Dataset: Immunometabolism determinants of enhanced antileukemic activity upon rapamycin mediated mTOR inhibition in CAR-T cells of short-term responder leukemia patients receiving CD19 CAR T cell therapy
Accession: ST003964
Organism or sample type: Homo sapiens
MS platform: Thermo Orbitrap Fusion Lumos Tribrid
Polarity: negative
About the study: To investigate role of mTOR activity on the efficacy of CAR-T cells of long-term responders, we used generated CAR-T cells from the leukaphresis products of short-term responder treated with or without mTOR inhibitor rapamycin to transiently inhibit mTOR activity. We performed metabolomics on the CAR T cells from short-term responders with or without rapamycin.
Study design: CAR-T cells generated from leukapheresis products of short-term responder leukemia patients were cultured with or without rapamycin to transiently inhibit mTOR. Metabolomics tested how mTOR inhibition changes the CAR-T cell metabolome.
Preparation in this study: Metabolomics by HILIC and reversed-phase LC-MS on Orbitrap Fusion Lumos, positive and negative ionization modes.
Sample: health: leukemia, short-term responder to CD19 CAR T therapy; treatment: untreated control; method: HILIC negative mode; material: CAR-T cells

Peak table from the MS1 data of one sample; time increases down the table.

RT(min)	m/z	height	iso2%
11.24	119.9470	2.6e5	-
11.24	94.9251	2.4e5	-
11.24	280.9786	1.1e5	-
11.24	362.9819	1.1e5	-
11.24	121.9441	8.6e4	-
11.24	444.9850	5.3e4	-
11.24	334.9016	4.5e4	-
11.26	94.9807	2.0e5	-
11.27	116.9286	2.5e5	-
11.27	220.0761	1.9e5	-
11.27	418.9675	6.4e4	-
11.29	141.0109	1.3e5	-
11.29	114.9206	4.8e4	-
11.29	170.0435	4.1e4	-
11.30	122.9758	3.0e5	-
11.30	141.0111	1.6e5	-
11.32	94.9807	2.1e5	-
11.32	130.0510	5.1e4	-
11.33	376.0715	8.0e4	-
11.34	212.0653	3.6e5	-
11.34	88.0404	3.4e5	-
11.34	122.9758	2.8e5	-
11.34	130.0622	1.4e5	-
11.34	294.0683	1.1e5	-
11.34	188.0208	6.3e4	-
11.36	92.9281	1.9e5	-
11.36	94.9251	1.3e5	-
11.37	300.1218	4.7e4	-
11.37	226.0850	4.1e4	-
11.38	132.8679	1.7e5	-
11.38	123.9021	1.6e5	-
11.38	381.0093	5.5e4	-
11.39	141.0106	1.2e5	-
11.42	141.0230	1.4e5	-
11.42	112.9898	4.3e4	-
11.43	167.0496	2.2e5	-
11.44	278.0428	2.6e5	-
11.44	251.0238	2.1e5	32
11.44	357.0716	1.3e5	-
11.44	79.9574	9.2e4	-
11.44	439.0747	8.2e4	-
11.44	409.1199	6.2e4	-
11.44	194.0636	4.1e4	-
11.45	367.0305	1.2e5	30
11.47	286.9119	5.1e5	-
11.47	250.9816	4.1e5	-
11.47	288.9088	2.3e5	-
11.47	252.9784	1.9e5	-
11.47	118.9696	1.4e5	-
11.47	173.0042	1.3e5	-
11.47	141.0230	1.1e5	-
11.47	268.9014	7.6e4	-
11.47	287.9115	7.3e4	-
11.47	330.9559	6.1e4	-
11.47	132.9531	5.8e4	-
11.47	175.0010	5.5e4	-
11.47	346.8787	5.4e4	-
11.48	94.9807	2.1e5	-
11.48	293.0286	6.6e4	-
11.51	92.9280	3.8e5	-
11.51	94.9251	2.4e5	-
11.51	328.9590	1.2e5	-
11.51	134.8653	1.2e5	-
11.51	212.9272	1.1e5	-
11.51	364.8893	6.6e4	-
11.52	141.0234	1.1e5	-
11.53	116.9286	3.0e5	-
11.53	276.9429	1.4e5	-
11.53	141.0118	1.2e5	-
11.53	338.9639	6.9e4	-
11.53	278.9975	6.3e4	-
11.54	94.9807	2.2e5	-
11.54	358.9461	1.9e5	-
11.54	418.9131	9.2e4	-
11.54	358.8918	6.6e4	-
11.54	500.9161	5.1e4	-
11.55	127.0013	5.5e5	-
11.55	341.1089	5.2e4	-
11.58	170.0435	4.5e4	-
11.58	88.0404	4.1e4	-
11.59	165.0193	2.5e5	-
11.59	200.0541	4.4e4	-
11.61	213.0169	1.2e5	-
11.61	118.0510	8.8e4	-
11.61	327.0464	4.8e4	-
11.62	172.5379	1.9e5	-
11.62	173.0340	1.8e5	-
11.62	236.9528	1.2e5	-
11.62	449.0648	8.3e4	-
11.62	231.0276	5.6e4	-
11.63	94.9807	2.4e5	-
11.64	115.0401	1.7e5	-
11.64	141.0117	1.0e5	-
11.65	156.0278	2.7e5	-
11.65	320.0341	4.8e4	-
11.66	74.0247	2.2e5	-
11.66	121.0295	1.8e5	-
11.67	76.9700	6.1e4	-
11.68	141.0233	9.3e4	-
11.69	141.0195	8.0e4	-
11.70	253.0864	1.6e5	-
11.70	145.0142	4.8e4	-
11.71	92.9280	1.4e5	-
11.71	94.9251	7.7e4	-
11.72	150.0230	4.6e5	-
11.72	323.0355	2.1e5	-
11.72	301.0534	1.5e5	-
11.72	151.0210	4.2e4	-
11.72	336.9642	1.3e5	-
11.72	370.8688	1.1e5	-
11.72	396.9309	1.0e5	-
11.72	254.9067	5.7e4	-
11.72	282.9577	4.6e4	-
11.72	316.9260	4.6e4	-
11.72	194.9399	4.4e4	-
11.75	254.9610	3.8e5	-
11.76	98.9720	5.2e5	-
11.76	96.9763	4.4e5	-
11.76	396.8766	4.1e4	-
11.77	434.8614	4.7e4	-
11.78	314.9281	3.2e5	-
11.78	310.9022	2.7e5	-
11.78	334.9385	1.3e5	17
11.78	336.9099	1.2e5	-
11.78	374.8947	1.1e5	-
11.78	414.8873	7.2e4	-
11.78	293.8911	6.8e4	-
11.78	315.9276	6.5e4	-
11.78	311.9018	5.3e4	-
11.78	178.9838	4.8e4	-
11.79	116.9286	3.7e5	-
11.79	197.9938	6.0e4	-
11.80	257.0154	4.7e4	-
11.81	94.9807	2.5e5	-
11.81	163.0248	5.1e4	-
11.81	135.0299	4.9e4	-
11.82	398.1197	4.6e5	-
11.82	480.1231	1.2e5	-
11.82	302.1011	8.8e4	-
11.83	128.0353	3.1e5	-
11.83	292.0723	7.0e4	-
11.83	573.2199	6.5e4	-
11.84	402.1647	3.9e5	-
11.84	121.0445	3.4e5	-
11.84	354.0726	6.7e4	-
11.84	218.0670	6.3e4	-
11.85	230.0395	1.7e5	-
11.85	361.0742	7.9e4	-
11.85	484.1678	7.3e4	-
11.85	146.0589	7.1e4	-
11.85	101.0721	4.6e4	-
11.86	161.0092	1.2e5	-
11.86	87.0452	5.0e4	-
11.86	164.0387	4.2e4	-
11.87	162.0155	1.2e5	-
11.87	167.0438	5.6e4	-
11.87	378.9941	4.7e4	-
11.88	85.0044	4.7e5	-
11.88	309.0682	2.3e5	-
11.88	397.0045	1.1e5	-
11.88	203.0205	1.0e5	-
11.88	395.1161	9.1e4	-
11.88	141.0118	5.9e4	-
11.88	74.0358	4.9e4	-
11.89	94.9806	2.3e5	-
11.89	121.0295	1.9e5	-
11.89	265.0207	8.3e4	-
11.89	391.0714	8.2e4	-
11.89	141.0226	7.9e4	-
11.89	145.0673	5.7e4	-
11.89	303.0512	5.6e4	-
11.89	272.0864	3.1e5	-
11.89	278.0005	2.6e5	-
11.90	145.0696	5.4e4	-
11.93	87.0088	3.3e5	-
11.93	72.9931	2.3e5	-
11.93	325.1254	2.2e5	-
11.93	186.0384	2.2e5	-
11.93	113.0244	5.3e4	-
11.93	221.0122	5.0e4	-
11.94	284.0987	3.4e5	-
11.94	161.0456	2.6e5	-
11.94	74.0247	2.0e5	-
11.94	242.0518	1.8e5	-
11.94	336.9643	1.0e5	-
11.94	225.0616	9.3e4	-
11.94	396.9310	8.3e4	-
11.94	222.0619	8.0e4	-
11.94	99.0088	7.3e4	-
11.94	125.0244	5.1e4	-
11.94	359.1198	4.7e4	-
11.95	174.0408	1.1e5	-
11.95	418.9132	5.8e4	-
11.95	231.0600	4.7e4	-
11.96	253.0864	5.1e5	4
11.96	209.0601	1.2e5	-
11.96	358.9462	9.5e4	25
11.96	335.0897	7.8e4	-
11.96	278.9979	5.0e4	-
11.98	311.1100	4.6e4	-
